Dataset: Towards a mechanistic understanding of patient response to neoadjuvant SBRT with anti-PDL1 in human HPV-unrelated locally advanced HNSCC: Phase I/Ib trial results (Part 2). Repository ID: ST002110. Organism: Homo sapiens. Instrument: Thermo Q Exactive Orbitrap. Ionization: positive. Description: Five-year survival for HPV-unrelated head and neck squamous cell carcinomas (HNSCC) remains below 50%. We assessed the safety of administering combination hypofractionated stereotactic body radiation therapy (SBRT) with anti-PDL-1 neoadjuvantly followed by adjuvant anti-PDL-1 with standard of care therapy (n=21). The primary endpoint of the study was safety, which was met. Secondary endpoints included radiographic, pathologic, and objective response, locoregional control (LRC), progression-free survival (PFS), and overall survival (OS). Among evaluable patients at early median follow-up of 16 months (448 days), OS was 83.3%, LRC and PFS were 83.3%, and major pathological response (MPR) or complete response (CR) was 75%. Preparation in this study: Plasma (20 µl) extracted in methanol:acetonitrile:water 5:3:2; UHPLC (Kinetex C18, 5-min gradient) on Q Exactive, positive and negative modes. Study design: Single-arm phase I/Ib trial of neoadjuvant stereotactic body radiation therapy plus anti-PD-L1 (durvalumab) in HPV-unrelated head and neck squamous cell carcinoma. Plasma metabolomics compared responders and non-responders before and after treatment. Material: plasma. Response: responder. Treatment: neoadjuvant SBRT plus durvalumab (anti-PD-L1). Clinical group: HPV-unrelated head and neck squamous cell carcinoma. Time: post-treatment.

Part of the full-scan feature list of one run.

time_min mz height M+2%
1.86 615.779 1.5e5 -
1.86 490.281 1.4e5 -
1.86 503.215 1.4e5 -
1.86 544.169 1.3e5 -
1.86 222.170 1.2e5 -
1.86 323.034 1.2e5 -
1.86 543.170 1.0e5 -
1.86 184.561 1.0e5 -
1.86 182.558 9.4e4 -
1.86 323.082 7.9e4 -
1.86 102.055 7.4e4 -
1.86 90.055 7.0e4 -
1.86 237.148 6.9e4 -
1.86 171.102 6.6e4 -
1.86 211.132 6.4e4 -
1.86 205.107 4.0e5 -
1.86 622.203 3.5e5 -
1.86 267.119 1.9e5 -
1.86 371.110 1.9e5 -
1.86 166.045 1.5e5 -
1.86 303.101 1.0e5 -
1.87 315.143 3.8e5 -
1.87 430.100 1.2e5 -
1.87 334.185 7.9e4 -
1.87 227.127 3.0e5 -
1.87 393.198 2.2e5 -
1.87 398.274 2.0e5 -
1.87 390.071 2.0e5 -
1.87 199.169 1.5e5 -
1.87 338.217 1.3e5 -
1.87 328.248 1.3e5 -
1.87 391.698 9.2e4 -
1.87 382.271 6.5e4 -
1.88 525.374 2.9e5 -
1.88 327.216 2.5e5 -
1.88 507.232 2.4e5 -
1.88 353.135 2.3e5 -
1.88 392.698 2.3e5 -
1.88 850.468 2.1e5 -
1.88 345.227 2.0e5 -
1.88 367.208 1.8e5 -
1.88 750.452 1.6e5 -
1.88 486.327 9.6e4 -
1.88 135.117 9.0e4 -
1.88 182.022 8.3e4 -
1.88 157.994 8.0e4 -
1.88 138.995 7.7e4 -
1.88 149.096 7.6e4 -
1.88 127.112 7.3e4 -
1.88 145.122 7.1e4 -
1.88 183.010 4.4e5 -
1.88 201.112 4.3e5 -
1.88 113.017 3.9e5 -
1.88 226.012 3.2e5 -
1.88 112.520 3.1e5 -
1.88 215.983 3.1e5 -
1.88 227.010 3.0e5 -
1.88 239.127 2.8e5 -
1.88 207.101 2.7e5 -
1.88 174.957 2.6e5 -
1.88 208.015 2.5e5 -
1.88 301.164 2.2e5 -
1.88 217.979 2.2e5 -
1.88 269.135 2.2e5 -
1.88 175.954 2.1e5 -
1.88 133.530 1.9e5 -
1.88 218.978 1.8e5 -
1.88 269.099 1.7e5 -
1.88 172.956 1.5e5 -
1.88 478.330 1.5e5 -
1.88 340.248 1.4e5 -
1.88 110.522 1.4e5 -
1.88 299.148 1.3e5 -
1.88 181.988 1.3e5 -
1.88 228.007 1.3e5 -
1.88 102.066 1.3e5 -
1.88 140.996 1.2e5 -
1.88 598.265 1.2e5 -
1.88 370.162 1.2e5 -
1.88 213.983 1.1e5 -
1.88 125.000 1.1e5 -
1.88 176.952 9.8e4 -
1.88 116.524 9.6e4 -
1.88 104.105 9.3e4 -
1.88 400.763 9.2e4 -
1.88 104.107 9.2e4 -
1.88 177.951 8.9e4 -
1.88 219.976 8.0e4 -
1.88 136.112 7.8e4 -
1.88 137.060 7.4e4 -
1.88 213.112 7.4e4 -
1.88 196.549 6.6e4 -
1.88 136.062 6.5e4 -
1.88 141.989 5.5e4 -
1.88 116.070 5.4e4 -
1.89 184.073 4.1e5 -
1.89 524.298 3.3e5 -
1.89 207.017 3.2e5 -
1.89 247.153 2.5e5 -
1.89 132.035 2.4e5 -
1.89 546.354 1.6e5 -
1.89 114.017 1.5e5 -
1.89 306.151 1.5e5 -
1.89 589.234 1.2e5 -
1.89 295.648 9.7e4 -
1.89 401.264 9.3e4 -
1.89 264.144 8.7e4 -
1.89 100.513 7.0e4 -
1.89 142.991 5.0e4 -
1.89 524.799 4.2e5 -
1.89 318.657 2.6e5 -
1.89 599.262 1.4e5 -
1.89 322.186 1.4e5 -
1.89 158.992 9.2e4 -
1.89 772.466 8.9e4 -
1.89 98.013 8.6e4 -
1.89 131.962 8.2e4 -
1.89 113.059 7.2e4 -
1.89 132.055 7.1e4 -
1.89 376.878 6.3e4 -
1.89 180.159 6.2e4 -
1.89 71.072 5.0e4 -
1.90 886.527 3.3e5 -
1.90 447.115 2.4e5 -
1.90 448.113 2.3e5 -
1.90 908.509 1.8e5 -
1.90 194.567 1.4e5 -
1.90 329.136 1.4e5 -
1.90 115.086 1.3e5 -
1.90 120.025 1.2e5 -
1.90 305.159 1.1e5 -
1.90 675.543 1.1e5 -
1.90 164.136 1.1e5 -
1.90 588.235 9.9e4 -
1.90 349.007 5.7e4 -
1.90 158.998 3.5e5 -
1.90 301.284 3.3e5 -
1.90 342.264 2.2e5 -
1.90 429.152 2.1e5 -
1.90 264.268 1.6e5 -
1.90 244.574 1.4e5 -
1.90 88.112 1.4e5 -
1.90 95.060 1.4e5 -
1.90 318.300 1.3e5 -
1.90 809.587 1.2e5 -
1.90 421.719 1.2e5 -
1.90 247.132 9.4e4 -
1.90 285.289 8.9e4 -
1.90 422.718 8.1e4 -
1.90 89.068 4.3e4 -
1.91 179.106 4.3e5 -
1.91 290.268 3.0e5 -
1.91 363.217 2.8e5 -
1.91 81.045 2.8e5 -
1.91 86.096 2.7e5 -
1.91 105.042 2.1e5 -
1.91 482.324 1.8e5 -
1.91 160.996 1.7e5 -
1.91 104.959 1.4e5 -
1.91 285.169 1.4e5 -
1.91 588.395 1.2e5 -
1.91 130.522 1.1e5 -
1.91 139.112 8.9e4 -
1.91 756.553 8.2e4 -
1.91 155.047 7.8e4 -
1.91 319.656 6.0e4 -
1.91 199.133 5.4e4 -
1.91 281.165 4.7e4 -
1.91 412.290 3.7e5 -
1.91 183.078 3.7e5 -
1.91 456.316 3.1e5 -
1.91 111.044 3.0e5 -
1.91 500.341 2.5e5 -
1.91 544.369 2.1e5 -
1.91 219.159 2.0e5 -
1.91 225.159 1.8e5 -
1.91 454.079 7.9e4 -
1.91 453.082 7.8e4 -
1.91 766.573 7.6e4 -
1.91 676.545 6.1e4 -
1.91 912.436 5.7e4 -
1.92 810.600 4.6e5 20
1.92 142.123 3.8e5 -
1.92 419.100 3.4e5 -
1.92 782.569 3.1e5 -
1.92 701.558 2.4e5 -
1.92 399.141 2.2e5 -
1.92 778.282 2.2e5 -
1.92 808.584 2.2e5 -
1.92 368.264 2.1e5 -
1.92 410.101 2.1e5 -
1.92 732.553 1.7e5 -
1.92 415.104 1.7e5 -
1.92 69.069 1.6e5 -
1.92 367.194 1.5e5 -
1.92 325.164 1.5e5 -
1.92 263.185 1.4e5 -
1.92 125.000 1.4e5 -
1.92 368.279 1.3e5 -
1.92 690.562 1.0e5 -
1.92 788.615 9.6e4 -
1.92 508.339 9.0e4 -
1.92 129.958 8.2e4 -
1.92 230.068 7.9e4 -
1.92 834.599 6.4e4 -
1.92 744.552 5.9e4 -
1.92 686.567 5.8e4 -
1.92 487.332 4.7e4 -
1.92 729.589 1.2e5 -
1.92 121.966 1.1e5 -
1.92 267.135 9.7e4 -
1.92 200.164 6.8e4 -
1.92 794.605 6.3e4 -
1.92 157.122 4.4e4 -
1.93 226.180 3.8e5 -
1.93 129.127 3.6e5 -
1.93 244.190 3.1e5 -
1.93 398.193 2.6e5 -
1.93 223.132 2.4e5 -
1.93 403.148 2.3e5 -
1.93 512.334 1.9e5 -
1.93 155.107 1.8e5 -
1.93 344.279 1.7e5 -
1.93 113.517 1.7e5 -
1.93 189.979 1.2e5 -
1.93 255.206 1.1e5 -
1.93 253.143 1.0e5 -
1.93 289.640 9.9e4 -
1.93 137.096 9.5e4 -
1.93 904.515 8.3e4 -
1.93 442.300 7.7e4 -
1.93 363.156 6.3e4 -
1.93 181.122 6.2e4 -
1.93 123.964 5.1e4 -
1.93 466.315 4.9e4 -
1.94 290.139 1.4e5 -
1.94 265.143 1.2e5 -
1.94 466.263 9.2e4 -
1.94 211.132 8.8e4 -
1.94 537.806 5.6e4 -
1.94 628.418 4.3e4 -
1.94 90.507 2.4e5 -
1.94 544.337 1.8e5 -
1.94 86.096 1.4e5 -
1.94 541.225 1.2e5 -
1.94 235.133 9.7e4 -
1.94 400.764 8.2e4 -
1.94 310.154 7.4e4 -
1.94 198.149 6.3e4 -
1.94 347.206 5.2e4 -
1.94 574.379 4.9e4 -
1.94 177.951 4.7e4 -
1.94 219.976 4.5e4 -
1.94 377.377 3.7e4 -
1.94 83.082 3.7e4 -
1.94 83.077 3.0e4 -
1.94 102.055 2.6e4 -
1.95 536.269 2.2e5 -
1.95 519.243 4.8e4 -
1.95 239.117 3.1e5 -
1.95 217.122 8.8e4 -
1.95 364.232 5.6e4 -
1.95 349.221 4.8e4 -
1.95 329.195 4.3e4 -
1.96 269.258 3.8e5 -
1.96 914.559 2.4e5 -
1.96 476.144 2.0e5 -
1.96 258.590 1.9e5 -
1.96 475.146 1.7e5 -
1.96 783.572 1.6e5 -
1.96 689.559 1.5e5 -
1.96 177.091 1.4e5 -
1.96 238.575 1.4e5 -
1.96 514.358 1.4e5 -
1.96 470.331 1.3e5 -
1.96 457.182 1.3e5 -
1.96 370.294 1.2e5 -
1.96 558.384 1.0e5 -
1.96 859.429 9.7e4 -
1.96 940.575 8.9e4 -
1.96 936.541 8.8e4 -
1.96 602.411 8.5e4 -
1.96 768.588 7.8e4 -
1.96 238.077 7.1e4 -
1.96 112.519 6.9e4 -
1.96 154.122 5.8e4 -
1.96 213.196 4.0e4 -
1.96 558.260 3.7e4 -
1.96 811.666 3.6e4 -
1.96 267.159 3.5e4 -
1.96 327.179 2.4e4 -
1.96 257.174 3.2e5 -
1.96 275.148 1.4e5 -
1.96 129.091 1.4e5 -
1.96 343.285 1.3e5 -
1.96 426.305 1.3e5 -
1.96 292.175 1.0e5 -
1.96 256.190 8.1e4 -
1.96 259.588 7.1e4 -
1.96 297.130 6.9e4 -
1.96 249.148 4.4e4 -
1.96 125.000 4.2e4 -
1.96 449.308 3.5e4 -
1.96 746.568 3.4e4 -
1.96 186.008 3.2e4 -
1.96 345.190 3.2e4 -
1.96 466.328 3.0e4 -
1.96 83.123 2.8e4 -
1.96 408.748 2.7e4 -
1.96 732.608 2.1e4 -
1.97 275.185 3.1e5 -
1.97 297.167 4.3e4 -
1.97 407.747 2.8e4 -
1.97 343.295 3.5e5 -
1.97 214.180 8.0e4 -
1.97 427.295 6.7e4 -
1.97 636.758 5.6e4 -
1.97 594.311 5.2e4 -
1.97 599.265 5.1e4 -
1.97 205.122 4.8e4 -
1.97 773.588 3.2e4 -
1.97 209.153 3.1e4 -
1.97 836.614 3.1e4 -
1.97 757.621 2.7e4 -
1.97 132.055 2.7e4 -
1.97 745.555 2.3e4 -
1.97 397.324 2.0e4 -
1.97 70.492 1.8e4 -
1.97 632.420 1.7e4 -
1.98 85.067 5.7e4 -
1.98 85.061 2.9e4 -
1.98 193.122 7.2e4 -
1.98 227.164 4.6e4 -
1.98 423.288 2.9e4 -
1.98 141.994 2.9e4 -
1.98 450.269 2.8e4 -
1.98 372.310 2.4e4 -
1.99 569.256 3.0e5 -
1.99 304.299 2.1e5 -
1.99 547.274 1.9e5 -
1.99 156.138 1.5e5 -
1.99 258.279 5.6e4 -
1.99 616.426 2.9e4 -
2.00 480.344 1.5e5 -
2.00 494.295 9.1e4 -
2.00 499.250 5.3e4 -
2.00 398.326 3.5e4 -
2.00 750.542 1.5e4 -
2.00 331.247 2.3e5 -
2.00 295.226 1.6e5 -
2.00 353.229 7.1e4 -
2.00 403.232 7.0e4 -
2.00 420.258 5.4e4 -
2.00 572.399 3.8e4 -
2.00 129.958 2.6e4 -
2.00 348.274 2.5e4 -
2.00 792.589 1.7e4 -
2.00 137.096 1.2e4 -
2.01 313.237 3.8e5 -
2.01 424.341 9.5e4 -
2.01 528.374 4.3e4 -
2.01 429.247 2.0e5 -
2.01 492.316 8.1e4 -
2.01 272.258 4.4e4 -
2.01 256.299 3.9e4 -
2.01 136.022 2.4e4 -
2.01 412.290 1.9e4 -
2.01 327.216 1.7e4 -
2.01 584.277 1.2e4 -
2.02 622.343 1.4e5 -
2.02 627.298 8.2e4 -
2.02 548.370 3.1e4 -
2.02 814.687 2.3e4 -
2.02 181.122 2.3e4 -
2.02 145.041 1.2e4 -
2.02 193.158 1.1e4 -
2.03 250.177 2.4e4 -
2.03 228.195 3.3e5 -
2.03 186.008 1.7e4 -
2.03 828.550 1.3e4 -
2.03 463.232 1.2e4 -
2.04 597.287 2.3e5 -
2.04 575.305 1.8e5 -
2.04 809.651 1.2e4 -
2.04 746.603 1.0e4 -
2.04 691.565 9.6e3 -
2.04 806.568 2.0e5 -
2.04 400.341 9.8e4 -
2.04 332.331 8.4e4 -
2.04 510.355 4.1e4 -
2.04 832.582 2.4e4 -
2.04 743.577 2.0e4 -
2.04 506.360 1.4e4 -
2.04 769.558 1.3e4 -
2.04 796.619 1.1e4 -
2.04 549.373 1.1e4 -
2.04 742.538 1.0e4 -
2.04 796.583 1.0e4 -
2.04 793.593 1.0e4 -
2.04 787.667 9.8e3 -
